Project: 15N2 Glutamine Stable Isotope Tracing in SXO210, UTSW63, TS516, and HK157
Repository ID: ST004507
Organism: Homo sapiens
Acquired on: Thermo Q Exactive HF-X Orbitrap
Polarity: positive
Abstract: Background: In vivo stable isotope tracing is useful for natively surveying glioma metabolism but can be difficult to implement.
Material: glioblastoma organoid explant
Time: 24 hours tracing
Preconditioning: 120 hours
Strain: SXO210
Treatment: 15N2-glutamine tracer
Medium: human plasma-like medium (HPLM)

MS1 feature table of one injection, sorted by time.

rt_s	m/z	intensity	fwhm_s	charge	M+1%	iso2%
486	74.061	6.6e4	11	-	-	-
488	177.024	7.4e5	7	-	-	-
488	92.070	1.4e5	21	-	-	-
488	347.033	1.0e5	11	-	-	-
488	331.059	9.8e4	6	-	-	-
489	225.208	2.4e5	9	-	-	-
489	226.179	1.5e5	29	-	-	-
489	100.075	1.3e5	17	-	-	-
489	152.048	1.3e5	6	-	-	-
489	96.063	1.2e5	23	-	-	-
489	431.084	8.7e4	21	-	-	-
490	171.016	7.0e5	9	-	-	-
490	76.038	6.9e5	10	-	-	-
490	116.034	4.9e5	9	-	-	-
490	76.034	2.0e5	5	-	-	-
490	74.024	1.5e5	9	-	-	-
490	664.113	1.5e5	7	-	-	-
490	128.070	1.3e5	14	-	-	-
490	222.054	9.8e4	61	-	-	-
490	113.107	7.2e4	10	-	-	-
490	391.283	5.3e4	10	-	-	-
490	313.175	5.0e4	8	-	-	-
491	124.087	4.9e5	7	-	-	-
491	145.097	1.7e5	9	-	-	-
491	329.148	1.4e5	9	-	-	-
491	157.060	1.1e5	7	-	-	-
491	502.372	8.9e4	35	-	-	-
491	172.133	8.2e4	40	-	-	-
491	134.057	7.7e4	7	-	-	-
491	590.424	7.5e4	8	-	-	-
491	182.031	7.0e4	35	-	-	-
491	224.127	6.1e4	26	-	-	-
491	231.022	5.9e4	24	-	-	-
491	148.096	4.1e4	8	-	-	-
492	117.066	9.6e5	9	1	6	71
492	166.107	2.3e5	34	-	-	-
492	258.109	2.0e5	11	-	-	-
492	304.299	1.6e5	8	-	-	-
492	458.346	1.5e5	9	-	-	-
492	244.190	1.0e5	35	-	-	-
492	402.142	7.8e4	16	-	-	-
492	189.015	6.7e4	13	-	-	-
492	332.330	6.6e4	15	-	-	-
492	157.133	5.5e4	13	-	-	-
492	236.149	5.5e4	8	-	-	-
492	100.050	5.2e4	13	-	-	-
493	212.089	3.9e5	22	1	19	-
493	118.063	3.3e5	9	-	-	-
493	77.036	2.6e5	8	-	-	-
493	79.990	2.6e5	23	-	-	-
493	119.058	2.6e5	6	-	-	-
493	118.037	2.3e5	7	-	-	-
493	212.036	2.1e5	13	-	-	-
493	180.086	1.8e5	15	-	-	-
493	118.069	1.4e5	6	-	-	-
493	101.034	1.4e5	8	-	-	-
493	109.076	1.3e5	22	-	-	-
493	118.066	1.3e5	10	-	-	-
493	118.054	9.8e4	8	-	-	-
493	365.206	6.6e4	14	-	-	-
493	179.063	6.0e4	30	-	-	-
494	111.055	1.8e5	31	-	-	-
494	239.105	1.2e5	17	-	-	-
494	154.016	1.2e5	16	-	-	-
494	213.092	7.2e4	15	-	-	-
494	204.122	5.4e4	13	-	-	-
494	123.079	5.2e4	13	-	-	-
496	126.102	3.3e5	32	-	-	-
496	263.073	2.0e5	9	-	-	-
496	120.003	1.9e5	10	-	-	-
496	74.097	1.8e5	25	-	-	-
496	200.058	1.4e5	14	-	-	-
496	194.084	1.2e5	10	-	-	-
496	213.159	1.1e5	40	-	-	-
496	81.070	9.0e4	30	-	-	-
496	84.081	6.4e4	14	-	-	-
496	109.101	6.2e4	16	-	-	-
496	186.098	5.8e4	13	-	-	-
496	244.932	4.9e4	6	-	-	-
496	200.996	4.3e4	10	-	-	-
497	216.062	7.7e5	7	-	-	-
497	146.980	5.6e5	25	-	-	-
497	194.102	4.8e5	16	-	-	-
497	88.039	2.2e5	17	-	-	-
497	214.098	1.6e5	14	-	-	-
497	210.133	1.4e5	33	-	-	-
497	132.065	1.1e5	19	-	-	-
497	207.123	9.5e4	18	-	-	-
497	125.107	8.8e4	37	-	-	-
497	193.002	7.9e4	10	-	-	-
497	119.126	5.9e4	14	-	-	-
497	254.018	5.6e4	8	-	-	-
497	116.107	4.9e4	8	-	-	-
497	212.121	4.8e4	9	-	-	-
498	212.038	1.3e5	18	-	-	-
498	238.044	1.1e5	10	-	-	-
498	213.123	9.2e4	10	-	-	-
498	637.132	7.7e4	7	-	-	-
498	252.048	7.1e4	30	-	-	-
498	170.117	4.5e4	13	-	-	-
